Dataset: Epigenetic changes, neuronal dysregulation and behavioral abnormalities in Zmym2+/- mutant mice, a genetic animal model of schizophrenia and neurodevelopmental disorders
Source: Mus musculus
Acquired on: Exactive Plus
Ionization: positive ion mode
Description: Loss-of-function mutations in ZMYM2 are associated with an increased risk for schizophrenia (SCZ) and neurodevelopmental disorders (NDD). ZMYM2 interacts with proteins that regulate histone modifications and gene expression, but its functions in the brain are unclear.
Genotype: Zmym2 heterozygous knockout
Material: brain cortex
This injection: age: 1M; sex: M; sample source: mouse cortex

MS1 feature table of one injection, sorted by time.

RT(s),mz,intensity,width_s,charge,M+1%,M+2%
502,982.457,1.0e5,3,1,48,-
502,497.396,8.2e4,6,-,-,-
502,530.477,8.2e4,6,-,-,-
502,569.381,3.7e5,4,1,43,-
502,736.582,1.2e5,3,-,-,-
503,578.441,2.1e5,3,-,-,-
503,815.536,1.1e5,7,-,-,-
503,744.553,4.0e5,4,1,43,-
503,477.369,1.2e5,53,-,-,-
503,989.478,1.1e5,3,-,-,-
503,585.355,9.1e4,4,-,-,-
503,481.425,7.2e4,9,-,-,-
503,961.528,3.1e5,3,1,51,23
503,834.503,2.8e5,3,1,56,-
503,493.423,2.1e5,5,1,30,-
503,439.414,2.1e5,5,1,32,-
503,760.514,1.9e5,4,1,42,-
503,285.242,1.2e5,5,-,-,-
503,856.486,1.1e5,3,1,48,-
503,678.542,1.1e5,3,1,55,-
503,668.347,8.4e4,11,-,-,-
503,638.571,7.7e4,7,-,-,-
503,944.538,7.3e4,3,-,-,-
503,664.489,7.2e4,10,-,-,-
503,450.357,6.1e5,59,-,-,-
503,852.551,5.5e5,6,1,60,-
503,726.587,3.7e5,7,1,46,-
503,810.501,2.5e5,4,-,-,-
503,245.132,1.5e5,54,-,-,-
503,394.295,1.5e5,58,-,-,-
503,523.472,1.2e5,4,1,46,-
503,453.430,1.2e5,5,-,-,-
503,937.529,1.1e5,5,1,53,-
503,502.483,9.2e4,4,-,-,-
503,764.541,9.2e4,2,-,-,-
503,572.501,8.0e4,3,-,-,-
504,741.491,3.0e5,3,1,42,-
504,456.441,1.1e5,5,-,-,-
504,892.524,7.9e4,2,-,-,-
504,749.572,5.7e5,4,-,-,-
504,811.506,1.1e5,5,-,-,-
504,724.570,9.6e4,7,-,-,-
504,607.390,7.9e4,2,-,-,-
505,806.493,9.1e4,4,1,45,-
505,832.485,9.1e4,3,-,-,-
505,784.512,4.4e5,4,1,54,-
505,602.513,8.1e4,3,-,-,-
506,788.547,5.1e5,2,1,45,-
506,793.499,2.5e5,3,1,61,-
506,425.398,2.1e5,5,1,29,-
506,434.275,1.3e5,57,-,-,-
506,396.420,7.6e4,4,-,-,-
506,778.535,2.8e5,10,1,61,-
506,467.445,9.2e4,5,-,-,-
506,764.558,2.6e5,3,1,43,-
506,488.467,7.9e4,2,-,-,-
506,519.439,9.7e4,6,-,-,-
507,244.263,2.4e5,156,-,-,-
507,523.519,9.3e4,5,-,-,-
507,771.512,3.9e5,8,1,38,-
507,908.466,1.1e5,6,-,-,-
507,833.492,9.0e4,6,-,-,-
507,791.609,2.3e5,7,-,-,-
507,794.014,7.2e4,2,-,-,-
507,866.549,4.4e5,4,1,50,-
507,733.610,3.0e5,7,-,-,-
507,881.586,1.1e5,3,-,-,-
507,876.470,1.1e5,5,-,-,-
507,465.430,7.7e4,7,-,-,-
508,792.043,2.0e5,2,-,-,-
508,733.469,1.3e5,6,-,-,-
508,770.509,7.4e5,7,-,-,-
508,824.527,1.7e5,4,-,-,-
508,386.255,1.6e5,5,-,-,-
508,926.573,1.4e5,3,-,-,-
508,817.509,1.1e5,6,-,-,-
508,909.471,7.8e4,3,-,-,-
508,791.537,1.2e5,6,-,-,-
508,776.580,1.1e5,6,-,-,-
508,860.519,8.6e4,3,-,-,-
508,649.518,8.1e4,5,-,-,-
508,888.507,7.3e4,3,-,-,-
508,838.535,6.1e5,4,-,-,-
508,752.027,9.7e4,4,-,-,-
508,239.148,7.3e4,31,-,-,-
509,690.506,7.4e5,4,1,43,-
509,750.583,4.0e5,4,-,-,-
509,744.046,3.8e5,6,1,21,-
509,385.753,2.8e5,6,-,-,-
509,712.489,1.2e5,4,-,-,-
509,812.492,1.2e5,6,-,-,-
509,733.662,8.4e4,1,-,-,-
509,400.341,8.1e4,22,-,-,-
509,432.885,7.1e4,13,-,-,-
509,852.520,2.4e5,3,1,44,-
509,576.475,2.2e5,4,1,58,-
509,756.037,1.6e5,4,-,-,-
509,548.503,1.5e5,13,-,-,-
509,760.587,1.4e5,3,1,58,-
509,1099.015,1.3e5,2,-,-,-
509,776.521,1.1e5,5,-,-,-
509,483.440,8.0e4,7,-,-,-
509,514.482,7.3e4,2,-,-,-
509,1014.490,1.4e5,5,-,-,-
509,872.473,9.0e4,2,-,-,-
509,723.518,8.2e4,2,-,-,-
509,814.496,7.9e4,2,-,-,-
509,458.383,7.2e4,12,-,-,-
510,856.509,6.6e5,3,1,42,21
510,710.592,3.0e5,4,1,43,-
510,842.524,1.8e5,5,-,-,-
510,737.568,8.4e4,4,-,-,-
510,668.582,7.9e4,2,-,-,-
510,768.593,7.7e4,5,-,-,-
510,570.384,7.6e4,2,-,-,-
510,878.491,2.3e5,4,1,50,-
510,304.284,1.7e5,154,-,-,-
510,773.584,1.5e5,4,1,68,-
510,692.513,1.0e5,4,-,-,-
510,665.511,9.8e4,2,-,-,-
510,556.458,7.1e4,3,-,-,-
510,1098.013,1.1e5,3,-,-,-
510,584.488,9.4e4,3,-,-,-
510,522.515,8.7e4,2,-,-,-
510,339.289,8.0e4,12,-,-,-
510,929.512,6.5e5,4,1,44,-
510,923.497,2.3e5,4,1,67,-
510,928.505,1.9e5,3,-,-,-
510,842.022,1.6e5,2,-,-,-
510,774.953,1.1e5,3,-,-,-
510,528.498,1.0e5,6,-,-,-
510,424.363,7.4e4,3,-,-,-
511,906.525,6.7e5,3,-,-,-
511,753.052,3.4e5,2,2,62,-
511,778.594,2.8e5,3,1,46,23
511,819.568,2.4e5,5,1,34,-
511,839.014,1.3e5,3,-,-,-
511,414.357,1.2e5,4,-,-,-
511,369.300,7.6e4,3,-,-,-
511,916.590,9.2e4,1,-,-,-
511,561.450,8.9e4,3,-,-,-
511,727.572,8.5e4,1,-,-,-
511,674.557,7.7e4,3,-,-,-
511,991.480,9.1e4,2,-,-,-
511,826.540,8.1e4,2,-,-,-
511,509.456,7.8e4,3,-,-,-
511,786.529,1.6e5,1,-,-,-
512,749.617,2.5e5,3,1,46,-
512,763.602,1.8e5,3,-,-,-
512,384.272,1.4e5,3,2,76,-
512,556.493,1.2e5,5,-,-,-
512,742.063,1.1e5,2,-,-,-
512,549.488,1.1e5,2,-,-,-
512,750.548,8.5e4,3,-,-,-
512,570.509,7.8e4,6,-,-,-
512,790.605,4.2e5,6,-,-,-
512,940.562,1.7e5,3,-,-,-
512,771.571,1.3e5,3,-,-,-
512,430.389,9.9e4,28,-,-,-
512,598.467,9.0e4,7,-,-,-
512,288.282,8.7e4,3,-,-,-
512,705.590,6.8e5,3,1,42,-
512,748.534,2.0e5,2,-,-,-
512,758.509,1.2e5,2,-,-,-
512,469.425,1.0e5,7,-,-,-
512,564.429,7.9e4,5,-,-,-
512,241.216,7.5e4,13,-,-,-
512,829.048,6.7e5,4,-,-,-
512,762.600,3.3e5,4,-,-,-
512,795.574,3.0e5,5,-,-,-
512,827.510,2.6e5,2,-,-,-
512,785.543,2.4e5,2,2,89,-
512,790.060,2.3e5,2,2,123,-
512,244.462,8.4e4,7,-,-,-
513,732.606,6.7e5,9,-,-,-
513,896.539,6.2e5,3,1,50,-
513,770.569,3.8e5,3,-,-,-
513,886.511,1.5e5,2,-,-,-
513,832.509,1.1e5,1,-,-,-
513,769.586,1.1e5,1,-,-,-
513,846.527,2.7e5,2,-,-,-
513,696.648,2.1e5,2,-,-,-
513,747.515,1.2e5,1,-,-,-
513,297.279,1.2e5,4,-,-,-
513,626.497,9.5e4,5,-,-,-
513,329.159,1.2e5,3,-,-,-
514,781.051,3.7e5,5,-,-,-
514,490.424,1.7e5,2,-,-,-
514,422.761,4.9e5,4,-,-,-
514,830.054,1.9e5,2,-,-,-
514,714.508,2.1e5,4,-,-,-
514,814.535,6.3e5,4,1,54,-
514,808.027,3.0e5,5,-,-,-
515,805.020,3.1e5,3,-,-,-
515,423.263,2.3e5,4,-,-,-
515,802.475,4.9e5,3,1,62,-
515,818.564,4.5e5,4,-,-,-
515,746.512,4.1e5,4,-,-,-
515,783.997,3.6e5,3,-,-,-
515,551.502,6.7e5,3,1,36,-
